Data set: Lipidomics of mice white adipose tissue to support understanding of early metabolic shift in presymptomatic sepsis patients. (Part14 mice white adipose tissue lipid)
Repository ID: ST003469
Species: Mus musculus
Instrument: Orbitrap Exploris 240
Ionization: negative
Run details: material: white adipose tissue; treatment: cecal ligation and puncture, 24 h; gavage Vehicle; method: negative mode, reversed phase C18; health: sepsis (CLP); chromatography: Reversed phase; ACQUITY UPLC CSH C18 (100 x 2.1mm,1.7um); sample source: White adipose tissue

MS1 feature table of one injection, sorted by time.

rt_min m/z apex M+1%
3.46 203.087 6.1e5 -
3.46 710.476 5.8e5 45
3.46 1276.185 5.8e5 92
3.46 639.127 3.6e5 60
3.46 670.424 2.9e5 22
3.46 796.007 2.7e5 46
3.46 771.110 2.6e5 65
3.46 770.107 2.5e5 -
3.46 769.032 2.3e5 58
3.46 1225.271 2.2e5 66
3.46 806.038 2.0e5 76
3.46 762.077 2.0e5 -
3.46 590.070 2.0e5 -
3.46 449.043 1.8e5 -
3.46 699.106 1.7e5 -
3.46 746.497 1.6e5 -
3.46 729.994 1.6e5 -
3.46 761.002 1.6e5 -
3.46 701.027 1.5e5 -
3.47 660.137 3.6e5 -
3.47 589.070 2.4e5 -
3.47 670.116 2.2e5 -
3.47 628.359 1.7e5 -
3.47 696.148 1.6e5 57
3.48 595.099 2.6e5 -
3.48 683.134 2.4e5 62
3.48 641.105 2.1e5 -
3.48 596.101 2.0e5 -
3.50 553.316 3.3e5 39
3.51 560.152 8.5e5 29
3.51 610.194 4.3e5 52
3.51 601.298 3.5e5 30
3.51 484.332 3.4e5 -
3.51 554.162 1.9e5 -
3.51 570.181 1.8e5 -
3.51 475.300 1.7e5 50
3.53 707.076 1.1e6 60
3.53 717.105 1.0e6 -
3.53 718.105 7.5e5 73
3.53 785.092 7.0e5 65
3.53 557.291 5.5e5 25
3.53 732.460 4.4e5 53
3.53 600.165 3.8e5 48
3.53 770.016 3.7e5 57
3.53 734.097 2.2e5 72
3.53 579.164 2.1e5 32
3.53 620.223 1.8e5 -
3.53 822.528 1.7e5 41
3.54 759.987 4.1e5 55
3.54 741.062 2.9e5 73
3.54 731.064 2.0e5 -
3.54 263.889 1.7e5 -
3.55 540.170 1.6e5 25
3.55 732.066 1.5e5 61
3.56 532.139 2.6e5 -
3.56 489.111 2.4e5 44
3.57 830.497 7.9e5 54
3.58 461.250 3.4e5 23
3.58 700.002 2.6e5 56
3.58 681.078 2.5e5 57
3.58 470.146 2.4e5 45
3.58 462.115 1.7e5 38
3.58 710.031 1.7e5 46
3.59 590.259 2.5e5 39
3.59 628.235 2.0e5 32
3.59 626.234 1.7e5 39
3.59 460.118 1.7e5 -
3.60 734.476 3.2e5 48
3.62 730.467 7.5e5 37
3.62 558.175 4.2e5 25
3.62 621.111 2.1e5 49
3.62 640.036 2.0e5 60
3.62 748.514 1.9e5 42
3.62 487.345 1.6e5 28
3.63 707.498 6.9e5 36
3.63 658.445 3.2e5 38
3.65 261.892 2.2e5 -
3.67 341.049 2.0e5 15
3.68 729.471 3.6e5 -
3.70 466.171 5.0e5 -
3.70 504.145 3.2e5 -
3.70 468.168 2.7e5 -
3.71 660.460 3.1e5 23
3.71 798.528 2.4e5 -
3.72 846.010 7.9e5 68
3.72 708.460 5.1e5 43
3.72 831.044 3.9e5 -
3.72 624.425 3.3e5 -
3.72 896.082 3.0e5 85
3.72 833.090 2.0e5 -
3.73 562.387 1.0e6 34
3.73 746.167 9.7e5 51
3.73 814.031 8.5e5 -
3.73 868.049 8.1e5 -
3.73 870.046 7.0e5 70
3.73 878.076 5.6e5 69
3.73 817.071 4.0e5 -
3.73 797.165 3.5e5 62
3.73 201.071 3.1e5 -
3.73 807.043 2.8e5 -
3.73 841.070 2.7e5 -
3.73 912.095 2.1e5 -
3.73 886.052 2.0e5 86
3.73 731.066 1.7e5 -
3.74 756.174 1.1e6 69
3.74 203.074 4.8e5 -
3.74 841.174 4.6e5 71
3.74 849.123 4.4e5 70
3.74 299.044 3.9e5 -
3.74 709.169 2.9e5 -
3.74 763.157 2.5e5 73
3.74 771.146 2.4e5 -
3.74 227.494 2.3e5 -
3.74 815.153 2.2e5 -
3.74 508.876 2.2e5 -
3.74 834.042 2.2e5 61
3.74 790.174 2.1e5 -
3.74 775.067 2.0e5 -
3.74 868.129 1.8e5 -
3.74 431.104 1.8e5 -
3.75 203.087 1.1e6 -
3.75 224.027 8.0e5 -
3.75 1437.316 6.9e5 124
3.75 225.025 5.7e5 -
3.75 298.047 4.7e5 -
3.75 783.096 4.6e5 59
3.75 754.177 3.4e5 -
3.75 507.121 3.0e5 -
3.75 445.084 2.9e5 -
3.75 1419.265 2.9e5 -
3.75 773.068 2.5e5 -
3.75 774.069 2.3e5 -
3.75 433.102 2.3e5 -
3.75 898.081 2.2e5 -
3.75 812.102 1.9e5 -
3.77 447.064 9.0e5 30
3.77 804.138 5.6e5 43
3.77 824.470 3.4e5 51
3.77 773.143 3.2e5 -
3.77 815.031 3.0e5 -
3.77 586.388 3.0e5 -
3.77 774.143 2.7e5 -
3.77 886.440 2.3e5 -
3.77 772.147 2.0e5 -
3.77 825.061 1.9e5 -
3.77 910.094 1.7e5 -
3.77 853.048 1.5e5 85
3.78 710.476 6.5e5 33
3.78 816.070 6.1e5 -
3.78 869.049 6.1e5 -
3.78 848.009 5.9e5 48
3.78 357.013 5.7e5 31
3.78 844.014 5.5e5 73
3.78 826.100 3.3e5 65
3.78 832.044 2.3e5 -
3.78 1347.248 1.9e5 113
3.78 867.128 1.9e5 -
3.79 514.411 4.6e5 -
3.79 806.042 4.4e5 -
3.79 833.042 3.6e5 -
3.79 734.018 3.0e5 65
3.79 468.405 2.9e5 -
3.79 647.128 2.8e5 -
3.79 1180.337 2.7e5 72
3.79 646.130 2.3e5 -
3.79 864.071 1.7e5 -
3.80 744.047 9.5e5 60
3.80 754.075 8.8e5 56
3.80 725.121 6.7e5 54
3.80 669.120 3.9e5 65
3.80 645.130 3.1e5 -
3.81 578.141 1.0e6 35
3.81 806.497 7.6e5 48
3.81 568.112 5.9e5 38
3.81 559.216 5.9e5 38
3.82 588.169 5.0e5 38
3.83 544.157 4.7e5 31
3.83 554.186 2.0e5 32
3.83 473.329 2.0e5 35
3.84 299.002 2.3e5 -
3.85 572.171 1.6e5 34
3.88 784.068 6.6e5 65
3.88 791.471 4.2e5 42
3.88 710.476 3.6e5 40
3.88 774.039 3.5e5 60
3.88 755.115 2.9e5 64
3.88 721.125 2.6e5 66
3.88 341.049 1.9e5 -
3.88 748.146 1.7e5 77
3.91 261.892 2.3e5 -
3.91 263.889 1.6e5 -
3.92 205.840 4.3e5 -
3.92 504.135 1.7e5 27
3.93 841.501 2.1e5 57
3.93 574.388 1.6e5 42
3.95 554.187 8.0e5 28
3.95 473.329 6.1e5 25
3.95 548.151 4.1e5 27
3.95 545.291 2.9e5 28
3.95 588.165 2.7e5 59
